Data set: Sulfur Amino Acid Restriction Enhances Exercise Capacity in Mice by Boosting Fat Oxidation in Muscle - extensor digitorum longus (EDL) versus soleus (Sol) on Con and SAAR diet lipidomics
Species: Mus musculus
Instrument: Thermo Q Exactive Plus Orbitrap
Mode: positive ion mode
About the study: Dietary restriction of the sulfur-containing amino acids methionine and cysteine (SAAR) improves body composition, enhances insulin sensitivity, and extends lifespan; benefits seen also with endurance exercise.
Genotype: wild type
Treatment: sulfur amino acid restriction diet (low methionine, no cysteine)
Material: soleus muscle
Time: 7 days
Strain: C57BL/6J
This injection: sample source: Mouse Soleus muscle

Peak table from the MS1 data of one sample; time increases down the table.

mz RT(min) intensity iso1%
433.329 8.64 7.1e4 -
465.394 8.64 7.0e4 -
524.467 8.67 1.2e5 -
451.378 8.67 1.0e5 -
476.373 8.67 6.7e4 -
667.479 8.69 3.1e5 80
380.352 8.69 1.9e5 29
716.551 8.69 1.9e5 45
690.457 8.69 9.6e4 -
326.305 8.69 9.5e4 -
372.347 8.69 9.4e4 -
437.362 8.69 8.3e4 -
500.431 8.69 7.9e4 -
293.247 8.72 4.3e5 19
416.337 8.72 2.7e5 19
394.367 8.72 2.0e5 28
366.298 8.72 1.4e5 -
377.302 8.72 1.2e5 -
487.360 8.72 8.4e4 -
672.526 8.74 3.6e5 37
645.466 8.74 3.4e5 63
253.252 8.74 2.7e5 -
538.483 8.74 1.7e5 41
484.436 8.74 1.4e5 -
538.316 8.76 3.3e5 35
526.483 8.76 1.1e5 -
440.382 8.76 1.0e5 -
543.272 8.76 8.8e4 -
420.347 8.76 6.7e4 -
341.266 8.79 3.8e5 16
623.452 8.79 3.2e5 67
456.404 8.79 2.4e5 32
336.311 8.79 1.8e5 -
619.502 8.79 1.5e5 33
461.360 8.79 1.4e5 -
512.467 8.79 1.3e5 32
418.389 8.79 1.2e5 -
364.342 8.79 1.1e5 -
570.472 8.79 7.1e4 -
327.289 8.79 6.7e4 -
628.499 8.81 4.7e5 34
299.258 8.81 4.0e5 20
293.208 8.81 3.7e5 18
374.303 8.81 3.2e5 24
333.300 8.81 2.7e5 21
334.237 8.81 2.6e5 18
267.268 8.81 2.0e5 20
393.372 8.81 1.7e5 -
285.242 8.81 1.4e5 -
375.362 8.81 9.7e4 -
395.351 8.81 9.3e4 -
342.300 8.81 8.2e4 -
433.365 8.81 8.1e4 -
450.356 8.81 7.4e4 -
397.378 8.81 7.0e4 -
325.234 8.81 6.7e4 -
601.440 8.84 3.0e5 67
443.334 8.84 2.0e5 -
451.426 8.84 1.5e5 -
439.425 8.84 1.4e5 27
425.410 8.84 1.4e5 -
350.326 8.84 1.0e5 -
293.175 8.86 1.2e5 -
388.106 8.86 8.0e4 -
579.427 8.89 2.7e5 66
385.379 8.89 1.5e5 -
421.352 8.89 1.1e5 -
286.274 8.89 9.8e4 -
315.232 8.89 8.3e4 -
351.207 8.89 7.6e4 -
281.247 8.91 5.2e5 22
506.281 8.91 3.7e5 36
409.367 8.91 1.7e5 -
492.368 8.91 8.7e4 -
464.358 8.91 7.6e4 -
478.352 8.91 7.3e4 -
297.240 8.94 3.0e5 -
386.381 8.94 1.3e5 -
337.252 8.94 1.2e5 -
337.191 8.94 1.2e5 -
383.140 8.94 1.1e5 -
355.263 8.94 9.9e4 -
275.258 8.94 9.8e4 -
333.279 8.94 9.7e4 -
407.352 8.94 8.5e4 -
391.357 8.94 7.5e4 -
584.474 8.96 6.8e5 31
557.414 8.96 2.4e5 60
313.214 8.96 2.1e5 -
337.310 8.96 7.9e4 -
339.326 8.98 4.5e5 23
323.294 8.98 3.4e5 20
311.201 8.98 7.5e4 -
265.195 8.98 6.9e4 -
377.326 9.01 4.1e5 20
399.308 9.01 2.1e5 -
340.394 9.01 1.1e5 -
879.613 9.01 1.0e5 75
476.431 9.01 9.5e4 -
450.415 9.01 8.1e4 -
582.509 9.01 7.2e4 -
704.437 9.03 2.8e5 43
582.208 9.03 2.4e5 41
251.047 9.03 2.0e5 -
537.150 9.03 1.9e5 40
535.401 9.03 1.9e5 59
636.254 9.03 1.7e5 -
355.070 9.03 1.4e5 -
338.269 9.03 8.5e4 -
442.389 9.06 2.9e5 22
690.458 9.06 1.3e5 46
427.305 9.06 1.1e5 -
857.599 9.06 1.1e5 113
449.287 9.06 1.1e5 -
559.131 9.06 1.0e5 -
709.392 9.06 9.1e4 -
315.232 9.06 8.7e4 -
519.139 9.06 8.5e4 -
298.274 9.06 7.9e4 -
494.457 9.06 7.2e4 -
357.278 9.08 1.3e5 -
508.473 9.08 1.0e5 -
277.213 9.11 2.7e5 -
835.586 9.11 1.6e5 79
513.387 9.11 1.6e5 62
402.336 9.13 8.3e4 -
730.567 9.13 7.7e4 -
297.242 9.13 7.5e4 -
418.331 9.13 6.9e4 -
257.226 9.16 5.3e5 20
325.213 9.16 2.9e5 22
813.573 9.16 2.1e5 95
964.714 9.16 2.1e5 50
491.374 9.16 1.3e5 54
341.208 9.16 1.1e5 -
333.315 9.16 9.8e4 -
390.336 9.16 7.0e4 -
351.325 9.18 6.6e5 22
362.186 9.18 4.0e5 23
546.353 9.18 2.3e5 29
432.404 9.18 7.8e4 -
390.313 9.18 7.4e4 -
263.237 9.21 5.0e5 20
420.331 9.21 3.8e5 20
427.389 9.21 3.7e5 27
791.560 9.21 2.9e5 74
421.367 9.21 2.4e5 -
355.281 9.21 1.9e5 -
379.238 9.21 1.1e5 -
280.263 9.23 3.3e5 21
920.688 9.23 2.6e5 51
302.245 9.23 8.6e4 -
469.361 9.23 8.3e4 -
686.541 9.23 7.6e4 -
769.546 9.26 3.4e5 73
337.156 9.26 2.6e5 26
269.247 9.26 2.5e5 -
389.268 9.26 1.4e5 -
363.206 9.26 8.8e4 -
259.242 9.28 2.2e5 20
370.368 9.28 2.1e5 21
398.399 9.28 1.8e5 -
440.446 9.28 7.1e4 -
740.552 9.28 7.0e4 -
375.323 9.30 4.7e5 21
747.534 9.30 4.0e5 76
876.661 9.30 3.3e5 43
452.446 9.30 2.0e5 28
426.430 9.30 1.2e5 -
321.182 9.30 1.1e5 -
379.284 9.30 1.1e5 -
291.081 9.30 7.8e4 -
299.200 9.33 4.5e5 21
300.289 9.33 1.4e5 -
253.195 9.33 1.1e5 -
642.515 9.33 1.0e5 -
447.347 9.33 7.2e4 -
725.520 9.35 4.8e5 74
804.719 9.35 2.7e5 48
482.324 9.35 1.6e5 -
295.263 9.35 1.4e5 -
365.341 9.35 1.4e5 -
457.350 9.35 1.3e5 -
425.287 9.35 1.3e5 -
428.409 9.35 9.4e4 -
347.331 9.35 9.0e4 -
425.398 9.35 8.8e4 -
347.294 9.35 8.5e4 -
405.333 9.38 4.3e5 23
816.719 9.38 3.3e5 55
762.672 9.38 2.4e5 55
403.305 9.38 1.8e5 -
482.457 9.38 1.5e5 33
673.588 9.38 9.4e4 -
775.667 9.38 8.9e4 -
696.526 9.38 8.7e4 -
522.488 9.38 8.4e4 -
435.368 9.38 8.1e4 -
277.252 9.38 7.9e4 -
510.488 9.40 4.6e5 35
